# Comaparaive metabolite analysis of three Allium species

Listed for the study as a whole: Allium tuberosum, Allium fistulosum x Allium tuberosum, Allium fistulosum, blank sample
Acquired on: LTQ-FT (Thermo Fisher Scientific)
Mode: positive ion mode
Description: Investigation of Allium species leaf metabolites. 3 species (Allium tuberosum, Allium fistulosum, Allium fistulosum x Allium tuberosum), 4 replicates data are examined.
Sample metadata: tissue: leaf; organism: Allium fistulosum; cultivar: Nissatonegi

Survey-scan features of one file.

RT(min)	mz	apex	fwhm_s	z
2.70	313.992	2.3e4	10	-
2.70	821.400	1.7e4	57	-
2.72	376.039	8.7e4	12	-
2.72	267.951	5.1e4	19	-
2.87	236.184	4.6e4	22	-
2.89	844.461	1.6e4	128	-
2.91	818.968	1.2e4	41	-
2.96	311.002	6.4e4	15	-
2.96	265.954	6.1e4	6	-
2.99	829.374	1.6e4	38	-
3.04	236.184	4.0e4	4	-
3.06	235.183	3.1e4	4	-
3.09	378.037	6.4e4	12	1
3.09	548.271	1.6e4	44	-
3.11	265.954	9.1e4	9	-
3.11	267.951	7.0e4	21	-
3.11	553.931	2.8e4	28	-
3.11	541.283	2.3e4	6	-
3.11	553.254	2.0e4	10	-
3.11	834.912	2.0e4	22	-
3.11	1185.656	1.8e4	90	-
3.11	539.618	1.8e4	13	-
3.11	810.319	1.7e4	18	-
3.11	812.923	1.5e4	10	-
3.11	810.295	1.4e4	16	-
3.11	540.605	1.4e4	13	3
3.11	571.330	1.4e4	22	-
3.11	609.220	1.4e4	29	-
3.11	812.977	1.3e4	23	-
3.13	579.271	1.5e4	45	-
3.13	415.450	1.4e4	7	-
3.13	1114.520	1.4e4	9	-
3.16	376.039	8.4e4	23	1
3.16	380.034	2.8e4	9	-
3.16	547.937	1.7e4	38	-
3.16	818.399	1.2e4	9	-
3.21	235.178	2.2e4	6	-
3.26	359.750	1.7e4	29	-
3.28	811.877	1.3e4	22	-
3.33	265.954	7.5e4	13	-
3.33	267.952	6.7e4	13	-
3.33	313.992	3.0e4	44	-
3.33	415.449	2.9e4	12	-
3.33	415.198	2.6e4	7	-
3.33	811.457	2.1e4	23	-
3.48	307.994	1.8e4	15	-
3.48	810.471	1.6e4	12	-
3.48	820.154	1.3e4	7	-
3.52	811.388	3.0e4	32	-
3.55	236.184	4.9e4	6	-
3.60	376.039	1.0e5	25	-
3.65	415.450	1.4e4	32	-
3.67	311.998	1.7e4	32	-
3.67	818.969	1.3e4	78	1
3.72	313.992	2.4e4	25	-
3.72	415.199	2.2e4	25	2
3.79	816.972	1.6e4	38	-
3.84	821.900	1.4e4	28	-
3.87	267.952	5.1e4	9	-
3.89	986.314	1.2e4	37	-
3.97	236.184	4.2e4	9	-
3.99	379.039	1.4e4	44	-
4.04	311.001	7.1e4	29	-
4.04	307.997	3.1e4	10	-
4.04	313.992	2.0e4	10	-
4.09	307.993	2.0e4	31	-
4.14	236.185	4.2e4	12	-
4.14	379.039	1.5e4	57	-
4.24	311.002	7.0e4	9	-
4.24	311.999	1.3e4	15	-
4.26	376.039	9.1e4	15	-
4.26	265.954	6.1e4	29	-
4.26	310.002	4.3e4	9	-
4.26	415.199	1.5e4	16	-
4.29	376.037	9.2e4	7	-
4.29	811.376	8.3e4	12	-
4.29	810.452	8.0e4	6	2
4.29	553.597	7.8e4	157	-
4.29	540.613	7.1e4	6	3
4.29	311.001	5.7e4	4	-
4.29	570.828	5.1e4	7	-
4.29	1080.555	4.7e4	6	-
4.29	609.312	4.1e4	25	-
4.29	1080.891	4.0e4	6	-
4.29	834.410	2.8e4	7	-
4.29	269.809	2.8e4	6	-
4.29	812.918	2.7e4	7	-
4.29	821.409	2.6e4	16	-
4.29	553.931	2.6e4	48	-
4.29	269.948	2.5e4	7	-
4.29	829.875	2.2e4	7	2
4.29	811.878	2.0e4	12	-
4.29	553.272	1.7e4	18	-
4.29	1139.617	1.6e4	6	-
4.29	811.941	1.6e4	10	-
4.29	820.155	1.6e4	16	-
4.29	810.778	1.6e4	22	-
4.29	811.475	1.4e4	16	-
4.29	1115.527	1.3e4	10	-
4.29	553.588	1.2e4	47	-
